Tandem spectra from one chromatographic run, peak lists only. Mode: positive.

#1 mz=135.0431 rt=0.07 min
strong (>30%): 55.9346
medium (5-30%): 50.0166 51.0236 53.9371 56.9634 60.9836 63.0221 119.8957

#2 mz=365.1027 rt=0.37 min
strong (>30%): 56.0197 93.0551 94.9747 104.0545 120.0541 150.0851 160.0573 197.9875
medium (5-30%): 65.0781 93.0398 147.0255 159.0253 190.9932

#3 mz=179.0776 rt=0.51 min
strong (>30%): 51.0214 55.9328 70.0630
medium (5-30%): 53.0386 72.9365 77.0352 79.0512

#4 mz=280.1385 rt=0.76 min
strong (>30%): 93.0149 108.0239 119.0095 120.0182 121.0258
medium (5-30%): 53.0271 56.9528 62.9909 66.0063 67.0153 69.0334 69.0540 72.0012 73.0145 76.9977 77.0193 80.0235 94.0203 95.0404 96.0351 105.0094 106.0222 107.0144 107.0275 110.0317 122.0359 148.0341 162.0417

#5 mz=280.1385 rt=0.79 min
strong (>30%): 54.0213 55.0421 56.0245 56.0373 69.0168 77.0200 81.0273 81.0375 90.0290 92.0295 93.0128 94.0208 95.0245 105.0100 107.0140 120.0178 120.0531 121.0265 122.0319 123.0385 129.0263 131.0350 133.0548 146.0541 164.0559
medium (5-30%): 108.0203 137.9691 150.0511

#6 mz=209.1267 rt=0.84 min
strong (>30%): 70.0506
medium (5-30%): 51.0131 54.0218 55.0425 56.9283 68.0353 71.0546 78.0156 80.0336 95.0367 106.0463 108.0422 137.0405
weak (<5%): 64.0100 140.0306

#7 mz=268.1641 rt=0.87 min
strong (>30%): 70.0506
medium (5-30%): 56.0378 57.0558 68.0353 71.0536 84.0623
weak (<5%): 57.0311

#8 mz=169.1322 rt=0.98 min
strong (>30%): 51.0119 56.0387 62.0030 63.0117 64.0083 68.9810 70.0516 80.0336 97.0190
medium (5-30%): 52.0086 65.0247 68.9895 88.0011 113.0198 114.0249 115.0309

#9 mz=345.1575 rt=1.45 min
strong (>30%): 91.0531 168.0656 169.0724
medium (5-30%): 65.0367 77.0382 78.0442 103.0524 105.0692 114.0445 115.0518 116.0563 117.0584 128.0674 140.0458 141.0552 154.0624 167.0564 167.0683 170.0753
weak (<5%): 57.0723 67.0513 71.0457 76.0285 105.0303 134.0325 142.0654 143.0773 294.0683

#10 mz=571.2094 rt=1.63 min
strong (>30%): 57.0267 69.0215 70.0552 77.0251 86.0806 116.0308 133.0530 134.0760 135.0679 141.0302 144.0194 163.0957 164.0623 173.0126 173.9963 174.0293 199.0942 205.0611 212.1221 216.9894 222.9059 235.0851 252.0470 261.0232 261.1131 263.0721 364.0587 409.1054

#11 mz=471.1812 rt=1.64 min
strong (>30%): 57.0680 68.0459 69.0321 84.0814 107.0842 130.0724 147.9665 150.0894 167.0786 169.0319 181.0761 207.0930 212.0220 269.0788 286.0956 351.0876
medium (5-30%): 76.9320 93.0665 103.0565 141.0663 145.0366 221.0953 233.1101 245.1072 255.0861 282.0508 297.1326 367.1033

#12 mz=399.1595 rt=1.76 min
strong (>30%): 61.0078 69.0680 70.0641 77.0399 78.0436 79.0517 81.0367 87.0443 91.0529 105.0676 107.0451 112.0718 118.0612 119.0824 119.0927 122.0652 131.0742 147.0508 154.0610 182.0586 182.0977 193.0705 210.0995 232.0249 239.0770 241.0612 245.1091 281.0930

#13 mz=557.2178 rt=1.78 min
strong (>30%): 55.0537 59.0468 68.9815 69.0338 69.0673 70.0636 71.0582 81.0656 88.0234 107.0510 130.0622 131.0832 136.1130 145.0712 156.0816 161.9564 168.0737 171.0866 212.9913 213.0979 243.0706 252.0939 270.1068 280.0599 340.0359 360.1170 402.1611 424.1640

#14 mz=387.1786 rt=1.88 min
strong (>30%): 77.0306 79.0451 105.0585
medium (5-30%): 103.0424 106.0615

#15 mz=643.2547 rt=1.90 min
strong (>30%): 59.0423 127.0197 140.9639 145.0822 190.9891 191.7995 195.0387 196.0356 197.0787 233.0732 281.0663 305.1702 321.1574
medium (5-30%): 69.0251 87.0299 105.0532 109.0844 112.9735 150.0179 225.1096 231.0037 263.0898 282.0798 297.0956 312.0941 331.0048 370.1740 478.0410

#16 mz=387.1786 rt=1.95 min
strong (>30%): 77.0301 79.0451 105.0585
medium (5-30%): 91.0435 103.0426
weak (<5%): 106.0608

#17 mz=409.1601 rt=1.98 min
strong (>30%): 53.0292 56.0405 57.0642 71.0398 79.0473 81.0577 96.0533 110.0458 118.0253 129.0555 130.0613 131.0543 145.9731 152.0289 167.0401 174.0202 191.0475 239.0586 287.0765
medium (5-30%): 59.0404 73.0196 142.0689 163.0418 168.0643 195.0675 207.0750 250.0405 380.1516

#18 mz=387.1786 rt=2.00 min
strong (>30%): 77.0517 79.0683 105.0884
medium (5-30%): 91.0696 103.0731 106.0925
weak (<5%): 51.0331 119.0724

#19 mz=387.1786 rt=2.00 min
strong (>30%): 77.0296 79.0446 105.0579
medium (5-30%): 91.0434 103.0409 106.0598
weak (<5%): 78.0313

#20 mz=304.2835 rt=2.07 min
strong (>30%): 56.0424 57.0622
medium (5-30%): 57.0456 58.0615 60.0372 74.0489 77.0297 88.0647 91.0450 101.0225 129.0538 146.0776 171.0313 176.0345 231.0612

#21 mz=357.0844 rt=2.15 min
strong (>30%): 200.9907 226.9815 237.9655 254.9894 264.9668
medium (5-30%): 62.9974 77.0060 89.0010 92.0117 123.0377 152.9913 171.0278 199.9843 201.9908 212.9827 224.9663 225.9667 227.9873 238.9637 239.9908 252.9685 253.9792 255.9684 255.9852 263.9543 265.9693 281.9660 293.9514

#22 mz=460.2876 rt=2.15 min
strong (>30%): 134.0030 164.0269
medium (5-30%): 55.0317 57.0467 65.0114 67.0248 69.0404 71.0313 81.0354 83.0157 100.0011 108.0365 119.0362 119.9927 120.9993 135.0163 149.0075 162.0095 165.0253 177.0275 181.9905 188.0243 274.0150 279.1610
weak (<5%): 81.0032 82.0384 131.9879 132.0198

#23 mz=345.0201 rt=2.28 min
strong (>30%): 77.0382
medium (5-30%): 51.0216 105.0309 157.0084 189.0673 232.0320

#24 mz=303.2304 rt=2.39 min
strong (>30%): 55.0313 67.0272 79.0224 91.0152 105.0253
medium (5-30%): 50.9990 53.0164 54.9976 59.0226 65.0104 66.0195 68.0269 77.0074 78.0120 80.0244 81.0350 85.0272 92.0169 93.0299 95.0450 103.0124 117.0214 119.0370 120.0366 128.0101 130.0218 141.0137 182.0018

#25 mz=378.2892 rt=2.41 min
strong (>30%): 55.0310 167.0035 168.0093 184.0233
medium (5-30%): 81.0226 92.0124 93.0168 107.0161 118.0027 119.0125 165.9954 183.0169 185.0235 195.0148
weak (<5%): 106.0130 108.0217 178.0010 210.0106

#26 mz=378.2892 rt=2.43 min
strong (>30%): 55.0319 93.0188 167.0052 168.0111 184.0236
medium (5-30%): 81.0227 92.0112 107.0155 119.0106 156.0146 169.0153 183.0156 185.0283 195.0113 210.0158
weak (<5%): 65.0136 108.0245 118.0043 165.9943

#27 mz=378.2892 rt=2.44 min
strong (>30%): 167.0045 168.0099 184.0234
medium (5-30%): 55.0310 56.0330 65.0124 80.0168 92.0116 93.0186 107.0156 108.0215 116.9981 119.0111 165.9984 169.0124 183.0142 185.0265 195.0096
weak (<5%): 211.0210

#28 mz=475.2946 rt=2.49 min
strong (>30%): 57.0797 77.0524
medium (5-30%): 91.0686 92.0728 95.0651 152.0880 153.0965 233.0766 251.0906
weak (<5%): 175.0462 215.0633

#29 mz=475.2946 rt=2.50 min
strong (>30%): 57.0801 77.0509
medium (5-30%): 91.0703 104.0794 105.0873 147.1400 152.0852 153.0958 175.0424 215.0596 251.0879
weak (<5%): 78.0529 107.1007 126.0852 252.0903

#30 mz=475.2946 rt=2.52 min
strong (>30%): 57.0791 77.0516
medium (5-30%): 91.0700 95.0649 105.0889 153.0928 175.0428 251.0870 252.0891
weak (<5%): 85.0864 152.0855

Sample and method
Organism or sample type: Antarctic bacteria
Instrument: Agilent QTOF
Preparation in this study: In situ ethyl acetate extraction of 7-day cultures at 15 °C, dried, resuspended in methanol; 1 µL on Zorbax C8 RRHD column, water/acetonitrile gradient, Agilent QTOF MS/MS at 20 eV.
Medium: YES
Data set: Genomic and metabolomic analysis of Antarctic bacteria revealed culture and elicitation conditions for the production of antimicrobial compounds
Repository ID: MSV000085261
